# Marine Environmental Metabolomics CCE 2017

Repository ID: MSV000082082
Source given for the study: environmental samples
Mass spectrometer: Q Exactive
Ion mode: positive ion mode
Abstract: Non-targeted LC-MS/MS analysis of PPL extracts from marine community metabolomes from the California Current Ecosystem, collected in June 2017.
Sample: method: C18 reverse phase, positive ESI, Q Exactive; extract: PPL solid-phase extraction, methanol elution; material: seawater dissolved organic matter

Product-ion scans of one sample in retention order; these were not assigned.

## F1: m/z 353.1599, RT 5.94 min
109.065;23
119.086;27
121.101;23
123.081;22
133.102;32
157.102;26
159.117;27
161.096;31
171.117;30
173.097;26
173.133;24
177.091;25
187.112;36
189.092;24
201.128;32
203.107;25
205.123;24
215.107;26
219.138;23
229.123;48
233.117;27
243.139;55
245.154;22
247.133;43
257.117;27
261.149;30
271.133;65
275.128;41
289.144;94
293.138;30
307.154;62
317.138;72
317.175;30
335.150;100
335.186;38
353.159;81

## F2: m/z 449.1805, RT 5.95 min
93.070;9
105.070;12
107.086;10
109.065;13
119.086;9
121.101;9
123.081;12
133.102;9
135.081;9
157.101;10
159.081;9
159.117;9
173.096;9
177.091;9
209.133;10
211.112;11
215.107;10
237.128;9
241.123;10
255.138;10
279.137;9
297.148;12
311.164;10
315.160;9
325.143;9
339.159;15
367.154;16
385.162;19
385.203;12
403.176;11
413.156;10
413.205;15
417.154;12
431.166;31
447.347;13
449.180;100

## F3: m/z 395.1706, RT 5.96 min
95.086;19
107.085;19
119.086;18
121.101;19
145.101;19
161.097;18
171.117;22
173.096;21
187.111;20
189.091;20
203.107;25
215.107;20
217.123;20
229.123;26
239.143;24
243.139;32
257.117;22
257.154;21
267.138;25
271.133;32
285.148;43
287.164;19
289.143;22
295.133;20
299.128;21
303.158;32
313.143;55
315.156;18
317.139;29
331.154;65
335.149;23
341.139;23
349.166;34
359.150;62
377.160;78
395.170;100

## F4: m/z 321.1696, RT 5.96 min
107.086;19
109.065;19
119.086;19
133.101;19
145.101;29
157.101;19
159.117;23
171.117;26
173.097;23
173.133;22
174.091;17
175.112;17
187.112;19
191.107;19
197.133;17
201.092;20
201.127;25
203.108;17
213.128;16
215.107;32
215.143;25
217.123;18
229.123;32
229.158;19
233.117;19
243.138;31
247.132;17
257.117;30
257.154;56
261.149;24
275.128;39
275.164;44
285.149;40
303.123;42
303.159;78
321.170;100

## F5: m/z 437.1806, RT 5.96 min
95.086;14
107.086;20
109.065;20
135.081;15
145.101;15
147.081;15
157.102;21
159.117;16
173.097;16
177.091;15
225.128;16
229.123;15
239.108;14
253.123;15
255.138;15
257.117;17
267.138;17
281.154;16
285.148;17
309.148;18
313.143;22
327.159;31
331.155;16
341.139;20
345.171;16
355.154;45
355.192;20
359.148;16
373.165;31
373.203;15
383.150;15
391.177;23
401.156;32
401.199;17
419.167;41
437.180;100

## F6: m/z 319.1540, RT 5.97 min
107.086;10
119.086;11
143.086;11
145.102;13
157.102;18
159.117;13
169.101;12
171.117;24
173.097;12
175.112;10
183.117;12
185.097;14
185.132;17
189.127;11
199.112;21
199.149;11
209.133;14
213.128;18
217.122;13
227.107;12
227.143;20
231.137;14
241.122;15
245.118;11
245.153;14
255.138;32
255.174;10
259.132;19
273.149;44
283.133;20
283.169;11
301.107;11
301.143;54
301.180;16
301.899;20
319.154;100

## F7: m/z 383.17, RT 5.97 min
105.070;27
107.086;29
121.101;28
123.081;31
145.102;31
147.080;27
157.102;27
159.117;33
161.096;30
163.112;31
171.117;35
173.097;29
187.112;29
199.112;28
203.107;40
213.128;41
217.123;36
227.144;28
231.139;36
241.123;34
245.118;27
245.155;37
255.139;38
259.133;46
273.149;67
283.133;28
287.127;39
291.159;29
301.143;87
305.140;36
319.155;100
329.138;46
337.168;29
347.150;93
365.160;76
366.162;30

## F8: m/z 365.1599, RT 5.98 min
107.086;15
145.102;16
147.080;14
157.101;18
159.081;15
159.117;15
171.117;19
173.096;18
185.096;16
185.133;20
199.112;18
203.107;18
213.128;22
227.107;17
227.143;16
229.123;17
231.138;17
241.123;23
245.116;15
245.154;18
255.138;32
257.154;17
259.133;25
273.148;33
283.133;28
283.169;15
287.128;19
301.143;53
301.179;23
305.138;22
319.154;41
329.138;29
329.175;26
347.149;60
347.186;28
365.158;100

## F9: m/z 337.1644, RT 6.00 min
107.086;25
119.086;22
121.101;20
123.081;22
145.101;24
147.081;19
147.117;20
157.102;21
159.117;24
171.117;27
173.096;24
173.133;19
185.133;27
187.112;22
189.091;22
189.128;23
199.112;22
203.106;27
213.128;29
217.122;23
227.143;28
229.159;22
231.139;38
245.117;22
245.154;45
255.138;40
259.133;29
273.113;22
273.149;88
277.143;20
291.123;23
291.159;55
301.143;65
319.117;23
319.155;97
337.165;100

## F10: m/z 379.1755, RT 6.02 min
119.086;21
121.101;18
123.081;19
133.101;18
145.101;18
157.101;21
171.117;22
187.112;21
199.112;25
213.128;18
215.107;18
227.108;24
227.143;23
229.123;19
241.122;21
255.138;28
259.133;22
269.154;39
271.135;17
273.116;18
273.149;25
283.133;18
287.128;17
287.164;32
297.149;53
301.143;28
315.122;20
315.159;67
319.155;21
325.143;17
333.134;21
333.170;43
343.155;49
361.127;24
361.165;85
379.175;100

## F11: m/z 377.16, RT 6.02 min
135.081;5
157.102;7
161.096;5
171.117;5
173.097;5
197.096;6
197.134;6
199.111;8
215.107;6
225.128;7
227.143;5
229.123;6
239.143;8
243.138;7
253.122;8
257.116;6
257.153;6
267.138;10
269.153;7
271.133;9
285.148;13
295.132;9
295.169;6
299.128;8
299.164;5
313.143;18
313.180;12
315.158;6
317.138;6
331.154;17
331.191;7
341.138;10
341.176;10
359.149;25
359.187;12
377.158;100

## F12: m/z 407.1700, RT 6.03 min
105.070;36
107.086;37
109.065;35
119.086;34
121.101;34
157.102;43
159.117;37
171.117;46
173.096;48
187.112;36
229.123;34
239.144;41
241.123;38
243.138;33
257.117;36
257.154;48
267.138;34
271.133;34
281.154;40
285.149;52
299.128;43
299.164;59
303.159;39
309.149;34
313.143;38
317.138;38
317.176;41
327.159;66
331.154;51
345.134;50
345.171;93
355.155;45
363.181;46
373.165;85
391.137;58
391.180;100

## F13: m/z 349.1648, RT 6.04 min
133.101;13
145.101;14
157.102;19
159.117;16
171.117;18
173.095;14
183.117;16
187.113;13
197.133;17
199.112;16
201.091;15
201.128;15
203.107;13
211.148;14
215.108;16
219.065;15
225.127;14
229.123;20
239.144;20
243.101;13
243.138;23
257.117;16
257.154;37
267.138;23
271.133;15
285.113;13
285.149;55
289.144;19
303.123;14
303.159;57
313.143;33
313.180;18
331.117;15
331.154;74
331.191;16
349.165;100

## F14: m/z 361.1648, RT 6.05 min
133.101;6
157.102;10
159.117;7
161.097;6
171.117;9
173.096;8
183.117;7
189.092;6
199.112;9
203.107;6
209.134;7
221.117;16
223.148;7
225.128;7
227.108;7
227.144;7
237.128;8
241.124;7
241.159;7
251.144;7
255.139;13
269.118;6
269.154;13
273.149;8
279.137;7
283.133;8
297.148;21
297.184;6
299.164;6
301.145;6
315.159;25
325.144;15
343.118;7
343.155;38
343.192;9
361.165;100

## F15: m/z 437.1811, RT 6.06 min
107.086;12
109.065;13
121.101;12
135.081;14
147.080;12
159.117;14
171.117;12
173.097;12
177.091;12
187.112;12
225.128;12
229.123;13
253.122;12
267.138;15
281.154;12
285.149;18
295.133;12
309.148;12
313.143;18
313.179;13
327.159;20
331.154;15
341.176;14
345.171;15
355.155;26
355.188;20
359.149;14
373.163;29
373.206;17
383.148;12
391.176;20
401.153;25
401.207;16
419.166;40
419.215;12
437.181;100

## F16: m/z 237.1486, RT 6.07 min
81.070;2
83.049;3
85.029;2
93.070;4
95.049;2
99.044;4
105.070;2
107.086;4
109.065;5
119.086;3
121.065;5
121.101;3
131.086;5
133.101;4
135.081;6
135.117;2
137.060;5
139.076;3
144.094;2
145.101;2
149.096;2
149.133;2
151.076;2
153.091;2
159.117;27
161.096;3
163.076;9
163.112;2
173.133;3
177.128;10
181.086;16
191.107;3
191.143;3
201.128;2
219.138;10
237.149;100

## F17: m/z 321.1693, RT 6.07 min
105.070;17
107.086;18
109.065;16
119.086;31
121.065;19
133.101;19
143.086;16
145.101;31
157.101;18
159.117;23
161.096;20
171.117;19
173.096;21
173.133;23
175.112;18
187.112;21
197.133;18
201.128;22
211.148;18
215.108;22
215.143;26
217.122;18
229.123;31
229.158;20
243.138;27
247.134;16
257.117;26
257.154;54
261.110;16
261.148;24
275.128;29
275.164;41
285.148;43
303.123;34
303.159;71
321.170;100

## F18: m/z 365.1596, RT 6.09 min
81.070;15
107.086;16
109.065;13
119.086;16
145.101;14
157.101;18
159.117;18
171.117;19
173.096;14
175.113;14
185.133;14
187.112;16
189.091;13
199.112;18
213.127;18
227.144;16
231.137;14
241.123;19
245.154;17
255.139;25
257.153;14
259.132;22
273.149;28
283.133;25
283.169;14
287.128;17
301.143;51
301.180;21
305.138;18
319.154;40
319.191;14
329.139;35
329.175;26
347.149;55
347.187;32
365.159;100

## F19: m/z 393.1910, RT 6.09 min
119.086;27
135.081;27
143.086;24
145.101;23
147.081;25
159.117;24
171.117;25
173.096;26
187.112;22
197.133;23
199.111;26
215.108;24
227.108;23
229.123;24
241.123;38
255.138;27
269.153;31
283.133;33
283.169;29
285.148;25
287.127;25
287.164;25
301.143;36
311.127;30
311.164;40
315.160;23
329.138;50
329.175;62
339.160;27
347.149;46
347.187;30
357.133;39
357.171;54
375.143;61
375.181;69
393.192;100

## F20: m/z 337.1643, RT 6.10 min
105.070;17
107.086;20
109.065;19
119.086;17
121.101;18
133.101;20
145.101;21
157.102;22
159.117;23
161.096;18
171.117;23
173.096;22
173.133;22
175.112;21
185.133;22
187.112;20
189.091;19
203.107;20
213.128;23
217.123;26
227.143;25
229.158;18
231.138;36
241.122;17
245.154;53
255.138;37
259.132;31
273.149;73
277.144;24
283.133;18
291.123;22
291.159;49
301.143;61
319.117;24
319.154;91
337.165;100

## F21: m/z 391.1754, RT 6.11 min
95.049;9
133.102;10
147.081;9
149.024;100
157.102;10
161.096;10
167.034;11
169.102;9
171.117;9
173.096;11
183.117;9
199.112;9
211.113;11
211.148;10
213.128;9
215.107;10
229.122;9
239.143;12
267.138;15
281.154;17
283.169;9
285.149;15
299.164;14
309.112;10
309.148;12
313.143;12
327.123;18
327.159;30
331.154;10
345.134;11
345.171;23
355.155;22
355.192;11
373.126;14
373.165;39
391.175;97

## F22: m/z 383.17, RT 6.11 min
107.086;37
109.065;39
119.086;35
121.101;32
123.081;34
149.096;33
157.101;30
159.117;32
161.096;36
173.097;32
175.112;34
187.112;32
189.128;32
203.107;38
213.128;31
217.122;35
231.138;33
241.123;39
245.118;34
245.154;39
255.138;53
259.133;51
273.148;60
283.133;37
287.128;39
291.159;39
301.143;87
305.138;42
319.154;100
323.150;34
329.138;37
329.176;34
337.165;48
347.149;92
347.187;43
365.159;78

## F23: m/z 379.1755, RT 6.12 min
107.086;14
119.086;16
157.101;15
159.117;15
161.097;15
171.117;14
173.097;16
185.133;13
187.112;19
189.091;14
199.112;13
213.128;14
215.108;14
227.143;15
229.123;14
241.123;18
241.159;13
255.138;28
259.132;17
269.118;13
269.154;30
273.149;18
283.132;13
287.128;15
287.164;20
297.149;32
301.144;16
315.123;17
315.159;55
325.144;14
333.133;13
333.170;34
343.155;47
361.128;18
361.166;54
379.175;100

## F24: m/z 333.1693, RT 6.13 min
83.049;9
107.086;9
119.085;10
145.101;11
149.097;9
157.101;13
159.117;11
161.097;10
171.117;15
173.097;12
185.133;12
187.113;12
191.107;13
197.132;10
199.112;10
213.129;11
227.108;14
227.144;20
231.139;9
241.122;12
241.159;18
243.138;16
245.154;15
251.144;9
255.139;12
259.133;12
259.169;10
269.119;11
269.154;38
273.149;12
287.128;20
287.164;48
297.148;19
315.123;22
315.159;100
333.170;72

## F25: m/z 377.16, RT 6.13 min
119.086;9
129.055;19
157.102;9
167.143;14
171.117;8
173.097;8
183.117;8
197.132;9
199.111;9
225.128;9
227.105;9
229.122;8
239.165;10
243.139;10
253.124;9
257.153;9
267.138;13
269.153;10
271.133;14
271.169;9
285.149;17
285.185;8
295.132;14
295.170;9
299.129;9
313.143;26
313.180;14
315.159;16
317.139;10
331.154;27
331.192;9
341.139;15
341.176;12
359.149;33
359.187;18
377.159;100

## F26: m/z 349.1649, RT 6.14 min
107.086;13
145.101;14
157.101;17
161.096;12
169.102;11
171.117;14
173.096;11
183.117;13
185.133;12
197.133;20
199.112;11
201.128;13
205.122;11
211.113;14
211.149;12
215.108;15
215.143;13
225.128;19
229.122;14
239.143;17
243.138;23
257.117;13
257.154;33
267.138;14
271.133;19
285.113;14
285.149;42
289.144;17
303.122;16
303.159;48
313.143;33
313.180;13
331.117;16
331.154;63
331.191;16
349.165;100

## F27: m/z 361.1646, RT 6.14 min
109.065;6
119.086;6
133.101;9
145.101;7
157.102;9
159.117;6
169.102;6
171.118;9
183.117;8
195.118;6
197.133;8
199.112;7
209.133;9
213.128;6
215.107;7
223.148;6
227.144;10
237.128;6
241.122;7
251.143;7
253.159;6
255.138;12
269.154;20
279.138;8
283.133;8
287.165;6
297.149;21
297.184;7
299.164;7
301.144;7
315.159;26
325.143;14
325.181;9
343.155;33
343.193;10
361.164;100

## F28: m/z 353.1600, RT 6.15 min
83.049;27
107.086;25
121.101;29
123.080;27
133.102;26
147.117;26
157.102;27
159.117;35
161.096;26
171.117;26
173.096;32
175.112;29
187.112;33
191.108;26
201.091;27
201.128;36
205.123;27
215.107;25
229.123;42
233.116;26
243.138;58
245.154;26
247.133;38
261.148;37
271.133;56
275.128;36
289.143;90
289.179;28
293.139;36
299.128;26
307.154;60
317.138;62
317.175;38
335.149;100
335.185;29
353.160;92

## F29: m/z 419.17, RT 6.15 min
93.070;6
95.049;7
107.086;6
121.101;6
151.076;6
157.102;6
159.118;6
161.096;6
171.117;8
183.117;6
189.092;6
195.118;6
197.133;6
239.144;7
267.138;7
281.154;6
295.169;6
309.148;10
309.185;7
311.164;6
313.144;6
327.160;9
327.196;6
337.143;8
337.180;7
341.176;6
355.158;14
355.189;16
357.169;6
373.161;10
373.207;8
383.145;13
383.194;8
401.153;19
401.206;15
419.169;100

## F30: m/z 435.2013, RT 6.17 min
105.070;17
107.086;21
109.065;28
109.101;16
133.102;20
135.080;17
145.101;17
159.081;19
171.117;18
191.107;20
201.128;16
209.133;20
211.113;18
225.127;21
241.123;22
255.138;18
267.139;20
269.153;22
283.133;20
307.170;18
311.163;17
325.143;17
325.180;26
329.175;17
353.175;42
357.171;23
371.146;25
371.186;31
381.170;23
389.159;16
389.198;20
399.142;17
399.185;28
417.151;30
417.198;55
435.207;100

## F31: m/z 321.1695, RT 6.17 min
95.086;17
107.086;22
109.065;17
119.086;24
121.101;17
133.101;19
145.102;25
147.117;19
157.101;25
159.081;20
159.117;24
161.097;17
171.117;24
173.096;21
173.133;21
185.133;20
187.112;17
197.133;21
201.128;23
203.107;18
215.108;20
215.144;28
229.123;26
229.159;24
243.101;17
243.138;33
257.117;27
257.154;55
261.149;22
275.128;31
275.164;47
285.113;16
285.149;44
303.122;28
303.159;85
321.170;100

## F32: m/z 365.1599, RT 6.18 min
107.086;17
121.101;17
133.101;20
145.101;18
157.102;23
159.117;19
171.117;25
173.133;17
175.112;16
185.133;18
187.112;15
189.091;15
197.133;19
199.112;16
213.128;22
217.122;17
227.144;19
231.138;23
241.123;33
245.154;16
255.138;36
257.153;18
259.133;26
273.149;34
283.133;32
283.169;23
287.128;16
301.143;59
301.180;32
305.138;20
319.155;48
329.138;34
329.175;36
347.150;65
347.187;38
365.159;100

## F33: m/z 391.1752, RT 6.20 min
107.086;9
133.101;9
149.024;100
157.102;11
161.097;7
167.034;12
171.117;9
173.096;8
183.117;8
197.133;8
199.112;8
201.091;7
211.113;9
213.128;8
229.123;7
239.143;8
241.122;7
243.138;9
267.138;11
281.153;18
283.169;8
285.148;12
299.164;18
309.149;15
313.143;12
327.160;27
327.196;7
331.155;9
345.133;8
345.171;25
355.155;22
355.192;8
373.127;9
373.165;33
373.204;9
391.175;94

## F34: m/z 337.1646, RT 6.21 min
107.086;17
119.086;19
121.101;18
133.101;20
145.101;21
147.081;16
149.096;17
157.101;22
159.117;23
171.117;24
173.096;18
173.133;19
175.112;18
185.097;16
185.133;24
187.112;19
189.092;17
199.113;18
203.107;18
213.128;22
217.122;27
227.143;25
231.138;36
245.117;17
245.154;42
255.138;37
259.133;25
273.149;58
277.144;20
283.133;21
291.124;22
291.159;48
301.143;56
319.117;16
319.154;94
337.164;100

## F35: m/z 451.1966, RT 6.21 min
95.086;18
109.065;22
119.086;25
121.101;19
123.081;24
135.080;25
145.101;20
149.096;19
151.075;17
157.102;20
159.080;21
159.117;18
177.091;19
182.154;49
211.112;19
229.123;19
241.123;19
253.228;44
267.138;21
281.153;24
285.149;22
295.169;21
299.163;18
323.164;19
327.160;23
341.176;30
351.158;21
359.187;20
369.170;37
387.182;35
397.164;20
405.193;20
415.174;30
433.187;47
447.349;31
451.202;100

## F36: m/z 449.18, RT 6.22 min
81.070;9
83.049;10
95.086;11
107.086;12
109.065;10
119.086;11
133.101;9
145.101;13
157.102;10
159.081;9
165.092;9
171.118;9
197.096;8
209.133;9
215.107;8
237.128;8
239.107;8
297.148;9
325.144;8
325.182;9
339.161;11
339.197;8
357.170;9
367.155;9
367.193;10
385.159;17
385.209;12
403.175;10
403.217;10
413.158;9
413.201;15
417.155;11
431.161;25
431.222;15
447.349;11
449.180;100

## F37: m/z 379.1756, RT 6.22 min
107.085;16
119.086;17
135.081;16
145.101;19
157.102;20
159.117;17
171.117;23
173.096;22
177.092;16
185.133;18
187.113;19
197.132;16
199.112;18
203.107;17
213.128;16
215.106;16
227.107;16
227.143;20
229.123;16
231.138;16
245.117;16
255.138;32
269.154;40
273.149;29
283.133;18
287.164;32
297.148;43
301.144;28
315.159;59
319.155;18
333.133;20
333.170;40
343.155;51
361.127;17
361.166;79
379.175;100

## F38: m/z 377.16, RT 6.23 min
107.086;10
119.086;9
135.081;8
147.081;9
149.096;8
157.101;10
171.117;11
173.096;10
197.133;12
211.112;9
225.129;9
227.144;9
229.123;9
239.144;10
243.139;10
253.123;14
253.158;9
255.139;9
257.155;10
267.138;14
271.133;11
285.149;17
295.132;11
295.169;11
299.128;10
299.164;10
313.143;28
313.180;19
315.158;10
317.138;10
331.154;24
341.141;16
341.171;16
359.149;35
359.187;20
377.158;100

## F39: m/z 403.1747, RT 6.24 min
83.049;5
95.049;5
107.085;5
109.065;7
119.086;6
133.101;6
143.086;5
145.101;7
159.117;5
199.112;6
209.133;4
211.112;6
223.148;6
237.127;5
241.122;4
251.142;5
255.139;4
269.154;4
279.137;5
293.154;6
297.184;5
311.129;4
311.164;8
321.148;5
329.174;4
339.159;13
339.195;5
357.170;13
357.207;5
359.186;4
367.154;7
367.192;5
385.126;6
385.164;16
385.210;9
403.175;100

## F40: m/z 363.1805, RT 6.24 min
107.086;16
119.086;19
135.081;14
145.101;15
157.101;21
171.117;21
173.096;16
185.133;15
197.133;20
199.112;15
211.112;16
215.108;18
225.128;17
229.123;22
239.143;19
243.101;15
243.138;23
253.122;15
253.159;19
255.138;16
257.118;21
257.154;28
271.133;24
271.167;29
281.153;22
285.148;22
299.128;25
299.164;57
303.159;24
317.139;29
317.175;47
327.122;15
327.160;46
345.133;33
345.171;80
363.181;100
